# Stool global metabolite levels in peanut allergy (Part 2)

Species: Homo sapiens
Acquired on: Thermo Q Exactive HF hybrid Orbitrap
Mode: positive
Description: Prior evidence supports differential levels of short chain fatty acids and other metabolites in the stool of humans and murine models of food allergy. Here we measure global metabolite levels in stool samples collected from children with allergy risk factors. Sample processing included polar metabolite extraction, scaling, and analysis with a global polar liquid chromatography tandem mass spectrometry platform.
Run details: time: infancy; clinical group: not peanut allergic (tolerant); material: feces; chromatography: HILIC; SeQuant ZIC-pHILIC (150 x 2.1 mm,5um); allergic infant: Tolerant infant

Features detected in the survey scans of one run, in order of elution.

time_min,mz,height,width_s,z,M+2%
7.74,443.1954,1.6e5,19,-,-
7.74,379.1729,1.5e5,15,-,-
7.74,242.6144,1.5e5,16,-,-
7.74,651.3079,1.5e5,18,-,-
7.74,198.1970,1.5e5,16,-,-
7.74,178.0617,1.4e5,9,-,-
7.74,258.0977,1.3e5,10,-,-
7.74,236.1024,1.3e5,12,-,-
7.74,273.1433,1.3e5,48,-,-
7.74,283.1275,1.3e5,9,-,-
7.74,233.1142,1.2e5,8,-,-
7.74,260.1127,1.2e5,16,-,-
7.77,267.1349,6.4e5,11,1,-
7.77,584.2905,6.2e5,19,1,-
7.77,84.0448,5.7e5,12,-,-
7.77,584.2958,5.4e5,22,1,-
7.77,209.0918,5.2e5,13,-,-
7.77,200.1032,3.6e5,12,-,-
7.77,211.1177,3.5e5,15,-,-
7.77,162.1128,3.4e5,19,-,-
7.77,201.0967,3.2e5,10,-,-
7.77,223.0723,3.0e5,14,-,-
7.77,84.0439,2.7e5,8,-,-
7.77,70.0659,2.4e5,20,-,-
7.77,379.1691,2.3e5,12,-,-
7.77,213.0995,2.0e5,11,-,-
7.77,229.1430,1.7e5,6,-,-
7.77,294.1200,1.7e5,12,-,-
7.77,231.0980,1.6e5,9,-,-
7.77,565.2657,1.5e5,8,-,-
7.77,591.3139,1.4e5,9,-,-
7.77,218.1390,1.3e5,6,-,-
7.77,240.0863,1.2e5,17,-,-
7.77,85.0526,1.2e5,8,-,-
7.77,413.2019,1.2e5,24,-,-
7.77,239.1030,1.2e5,11,-,-
7.79,232.1290,3.8e5,19,-,-
7.79,222.1018,3.5e5,8,-,-
7.79,131.0897,3.4e5,6,-,-
7.79,239.1125,3.4e5,9,-,-
